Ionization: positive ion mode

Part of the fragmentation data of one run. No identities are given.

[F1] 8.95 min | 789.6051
(117.093,3) | (503.295,3) | (785.525,5) | (785.548,6) | (786.005,5) | (786.566,4) | (787.522,14) | (787.585,26) | (788.001,3) | (789.606,100)

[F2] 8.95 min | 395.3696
(99.043,12) | (109.102,12) | (131.086,11) | (133.100,21) | (145.102,16) | (147.113,27) | (159.118,20) | (173.131,11) | (393.214,30) | (395.366,100)

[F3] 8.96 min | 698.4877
(309.279,10) | (673.509,8) | (694.949,9) | (694.982,11) | (695.473,14) | (695.507,12) | (695.998,12) | (696.502,46) | (696.597,10) | (698.487,100)

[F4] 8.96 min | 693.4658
(89.058,7) | (111.082,6) | (117.088,9) | (175.150,8) | (283.265,7) | (307.257,9) | (323.261,7) | (691.425,6) | (691.505,32) | (693.465,100)

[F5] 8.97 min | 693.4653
(255.126,6) | (297.289,7) | (309.284,9) | (361.189,7) | (367.350,12) | (602.439,7) | (690.480,25) | (691.448,13) | (691.495,15) | (693.468,100)

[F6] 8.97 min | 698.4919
(217.104,6) | (307.264,5) | (309.281,15) | (368.361,5) | (401.226,5) | (694.976,7) | (695.470,10) | (695.517,10) | (696.511,28) | (698.486,100)

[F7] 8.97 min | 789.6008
(785.527,7) | (785.566,7) | (786.467,6) | (786.533,16) | (787.067,6) | (787.483,8) | (787.544,14) | (787.593,29) | (788.007,7) | (789.606,100)

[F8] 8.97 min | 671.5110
(117.089,5) | (175.135,5) | (183.215,7) | (244.191,5) | (323.258,7) | (335.280,6) | (408.340,6) | (668.458,10) | (669.496,18) | (671.508,100)

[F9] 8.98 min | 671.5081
(307.258,12) | (309.278,15) | (505.382,5) | (668.432,7) | (669.382,8) | (669.442,11) | (669.492,20) | (669.519,18) | (669.965,9) | (671.509,100)

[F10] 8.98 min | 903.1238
(899.097,6) | (899.615,6) | (899.658,7) | (900.155,7) | (900.578,8) | (900.655,10) | (901.167,6) | (901.540,7) | (901.612,21) | (903.121,100)

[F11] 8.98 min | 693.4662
(115.075,11) | (157.128,7) | (307.267,11) | (309.285,14) | (359.205,11) | (367.364,9) | (690.501,14) | (690.579,7) | (691.491,16) | (693.464,100)

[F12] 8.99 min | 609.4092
(81.035,9) | (260.234,16) | (331.211,10) | (571.542,10) | (588.547,12) | (589.542,11) | (590.548,9) | (605.909,13) | (606.416,11) | (609.410,100)

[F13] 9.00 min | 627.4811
(414.968,6) | (542.011,7) | (588.524,6) | (624.034,75) | (624.455,10) | (625.025,9) | (625.312,10) | (625.420,6) | (625.464,18) | (627.481,100)

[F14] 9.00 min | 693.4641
(307.264,15) | (309.279,27) | (310.281,17) | (638.805,11) | (689.518,13) | (690.456,12) | (690.503,11) | (691.455,11) | (691.504,21) | (693.460,100)

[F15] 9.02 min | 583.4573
(117.090,6) | (129.101,4) | (175.138,5) | (251.115,6) | (327.189,4) | (558.005,9) | (579.336,4) | (581.425,7) | (581.909,11) | (583.454,100)

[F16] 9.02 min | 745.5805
(718.943,4) | (742.000,5) | (742.475,3) | (742.583,6) | (743.374,4) | (743.472,7) | (743.515,9) | (743.564,28) | (743.981,6) | (745.580,100)

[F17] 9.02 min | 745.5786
(175.133,3) | (283.265,3) | (741.990,2) | (742.464,3) | (742.512,6) | (742.573,3) | (743.383,3) | (743.508,8) | (743.560,24) | (745.580,100)

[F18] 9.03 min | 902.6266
(215.146,7) | (309.282,10) | (895.548,5) | (899.106,4) | (899.460,5) | (899.616,8) | (899.700,5) | (900.623,8) | (901.089,7) | (902.624,100)

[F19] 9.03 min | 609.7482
(119.085,8) | (219.176,10) | (227.275,10) | (260.242,12) | (261.244,7) | (283.260,11) | (606.881,9) | (607.401,14) | (607.490,14) | (609.745,100)

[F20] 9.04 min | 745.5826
(117.089,3) | (715.478,2) | (741.535,4) | (742.016,2) | (742.498,6) | (742.969,3) | (743.397,2) | (743.562,21) | (744.011,3) | (745.580,100)

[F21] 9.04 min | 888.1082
(117.091,30) | (186.119,20) | (215.143,27) | (244.163,18) | (864.592,14) | (884.112,20) | (885.607,24) | (885.650,34) | (886.105,19) | (888.099,100)

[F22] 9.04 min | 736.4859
(177.116,11) | (199.138,14) | (514.340,12) | (732.513,11) | (733.505,13) | (733.991,20) | (734.490,25) | (734.559,30) | (734.976,16) | (736.480,100)

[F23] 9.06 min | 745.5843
(169.205,2) | (177.112,3) | (741.602,2) | (741.978,3) | (742.360,3) | (742.471,3) | (743.007,3) | (743.560,14) | (743.978,3) | (745.579,100)

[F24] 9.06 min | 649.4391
(95.086,30) | (123.116,28) | (175.131,32) | (177.136,29) | (337.116,32) | (646.365,38) | (646.444,74) | (646.478,93) | (647.418,49) | (647.467,100)

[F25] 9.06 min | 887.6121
(117.089,17) | (804.040,13) | (883.622,20) | (884.089,16) | (884.611,13) | (885.100,13) | (885.607,24) | (885.642,22) | (886.075,18) | (887.603,100)

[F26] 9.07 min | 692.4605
(309.277,37) | (322.214,19) | (433.253,21) | (469.282,16) | (641.433,22) | (689.481,53) | (689.917,15) | (690.492,41) | (690.549,16) | (692.454,100)

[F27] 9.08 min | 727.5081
(261.235,15) | (262.256,13) | (295.213,14) | (724.460,16) | (724.517,13) | (724.977,27) | (725.493,27) | (725.578,18) | (725.972,14) | (727.514,100)

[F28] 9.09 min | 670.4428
(189.172,23) | (309.281,31) | (310.283,15) | (385.249,13) | (390.235,16) | (667.452,14) | (667.494,35) | (668.467,22) | (668.527,18) | (670.440,100)

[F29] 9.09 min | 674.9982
(123.119,17) | (159.103,23) | (657.415,18) | (671.447,36) | (671.487,36) | (671.953,67) | (672.008,20) | (672.458,42) | (673.465,46) | (674.994,100)

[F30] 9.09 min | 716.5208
(119.042,16) | (272.198,19) | (481.292,16) | (713.466,34) | (713.524,19) | (714.349,16) | (714.476,71) | (714.539,16) | (714.805,19) | (714.971,100)

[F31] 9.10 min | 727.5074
(115.109,9) | (262.251,19) | (309.280,9) | (546.527,19) | (723.966,11) | (724.481,18) | (724.975,16) | (725.021,14) | (725.495,20) | (727.514,100)

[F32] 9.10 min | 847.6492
(283.267,8) | (309.271,7) | (844.042,12) | (844.554,27) | (845.024,15) | (845.054,16) | (845.550,20) | (845.625,32) | (846.075,18) | (847.650,100)

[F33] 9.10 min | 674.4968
(217.100,15) | (391.246,17) | (568.924,13) | (670.943,29) | (671.449,59) | (671.952,37) | (672.459,24) | (672.511,16) | (672.953,21) | (674.495,100)

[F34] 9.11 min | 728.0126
(262.254,25) | (724.475,28) | (724.589,15) | (725.043,11) | (725.405,10) | (725.555,21) | (725.984,21) | (726.037,21) | (726.488,18) | (728.007,100)

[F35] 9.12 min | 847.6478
(117.090,6) | (843.570,7) | (843.630,4) | (844.042,12) | (844.543,9) | (844.611,7) | (845.067,9) | (845.578,12) | (845.629,25) | (847.647,100)

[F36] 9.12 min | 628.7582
(247.832,17) | (302.206,17) | (319.195,27) | (625.031,28) | (625.432,18) | (625.475,16) | (626.330,30) | (626.409,30) | (626.926,20) | (628.758,100)

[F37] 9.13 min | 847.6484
(677.483,5) | (750.981,5) | (843.673,5) | (844.057,11) | (844.566,11) | (845.053,7) | (845.562,14) | (845.626,14) | (846.044,5) | (847.645,100)

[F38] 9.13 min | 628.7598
(307.267,13) | (319.189,12) | (331.234,15) | (373.228,13) | (571.465,11) | (625.316,21) | (625.503,13) | (626.428,16) | (626.920,23) | (628.761,100)

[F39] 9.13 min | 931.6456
(283.262,6) | (309.276,5) | (603.420,5) | (848.555,6) | (927.652,10) | (928.653,11) | (929.311,8) | (929.605,9) | (929.670,30) | (931.647,100)

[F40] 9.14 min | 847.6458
(283.263,6) | (309.273,5) | (843.515,6) | (843.616,7) | (844.048,15) | (844.541,12) | (845.043,10) | (845.632,15) | (846.045,8) | (847.649,100)

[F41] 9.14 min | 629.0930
(157.099,10) | (174.915,10) | (539.326,9) | (626.306,11) | (626.923,11) | (627.111,10) | (627.322,12) | (627.449,28) | (627.521,11) | (629.092,100)

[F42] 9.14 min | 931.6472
(205.005,7) | (487.308,9) | (671.432,7) | (920.571,8) | (927.672,15) | (928.627,13) | (929.617,17) | (929.671,23) | (929.797,8) | (931.645,100)

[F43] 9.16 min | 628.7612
(186.126,6) | (243.155,5) | (247.831,7) | (415.236,4) | (625.941,6) | (626.370,6) | (626.417,13) | (626.920,6) | (626.965,4) | (628.757,100)

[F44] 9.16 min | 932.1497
(847.554,9) | (927.662,12) | (929.179,13) | (929.318,9) | (929.668,21) | (929.874,9) | (930.130,8) | (930.209,9) | (930.632,63) | (932.141,100)

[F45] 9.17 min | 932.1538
(848.050,6) | (851.559,6) | (928.579,6) | (928.652,18) | (929.164,6) | (929.614,11) | (929.658,19) | (930.111,7) | (930.645,31) | (932.142,100)

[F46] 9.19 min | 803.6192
(309.276,5) | (311.300,5) | (799.575,4) | (799.639,5) | (800.522,11) | (801.019,6) | (801.547,22) | (801.605,34) | (802.053,4) | (803.623,100)

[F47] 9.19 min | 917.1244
(99.082,17) | (117.090,28) | (175.131,20) | (215.146,20) | (894.104,17) | (913.670,38) | (914.155,18) | (915.118,21) | (915.616,32) | (917.120,100)

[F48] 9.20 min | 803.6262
(117.094,4) | (309.281,4) | (310.288,4) | (800.523,5) | (800.549,5) | (800.641,4) | (801.043,5) | (801.536,18) | (801.607,37) | (803.620,100)

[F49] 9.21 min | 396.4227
(95.085,8) | (98.105,10) | (145.102,8) | (171.054,10) | (249.187,10) | (339.230,9) | (352.851,8) | (379.317,8) | (394.089,8) | (396.418,100)

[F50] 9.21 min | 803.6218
(307.262,4) | (311.299,4) | (799.518,5) | (799.565,4) | (800.020,10) | (800.497,5) | (801.568,16) | (801.611,16) | (802.054,4) | (803.622,100)

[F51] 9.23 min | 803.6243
(737.515,2) | (799.605,3) | (800.010,4) | (800.526,7) | (800.628,2) | (801.170,3) | (801.429,3) | (801.554,4) | (801.619,14) | (803.623,100)

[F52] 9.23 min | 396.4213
(85.098,8) | (119.082,7) | (141.074,7) | (143.083,7) | (171.108,7) | (196.104,7) | (288.069,7) | (325.194,7) | (380.316,8) | (396.418,100)

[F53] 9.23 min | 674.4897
(81.066,10) | (99.116,9) | (186.119,9) | (671.309,19) | (671.457,25) | (671.952,19) | (672.429,19) | (672.549,10) | (672.776,18) | (674.495,100)

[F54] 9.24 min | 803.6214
(307.258,3) | (311.289,5) | (800.019,3) | (800.529,5) | (800.572,4) | (801.058,3) | (801.540,7) | (801.597,13) | (802.038,8) | (803.622,100)

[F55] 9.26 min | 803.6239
(305.877,3) | (325.274,3) | (771.405,3) | (799.600,3) | (800.048,7) | (800.533,8) | (801.540,11) | (801.599,15) | (802.069,6) | (803.622,100)

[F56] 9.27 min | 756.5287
(117.090,10) | (175.138,14) | (307.270,12) | (309.282,14) | (752.505,16) | (753.530,16) | (753.587,24) | (754.527,13) | (754.578,18) | (756.527,100)

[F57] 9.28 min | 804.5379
(324.302,14) | (612.928,15) | (801.033,33) | (801.562,34) | (801.601,55) | (802.540,20) | (802.587,17) | (802.896,55) | (803.016,13) | (804.531,100)

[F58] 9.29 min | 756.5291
(753.021,16) | (753.271,17) | (753.541,22) | (753.594,36) | (753.776,15) | (754.001,12) | (754.546,12) | (754.581,18) | (755.012,16) | (756.533,100)

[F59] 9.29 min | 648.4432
(87.043,8) | (247.826,7) | (397.373,7) | (414.743,7) | (438.790,8) | (515.824,8) | (645.452,21) | (646.421,14) | (646.456,13) | (648.442,100)

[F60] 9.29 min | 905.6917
(175.133,13) | (309.250,8) | (902.591,14) | (902.694,8) | (903.099,13) | (903.542,8) | (903.606,13) | (903.678,25) | (904.114,12) | (905.687,100)
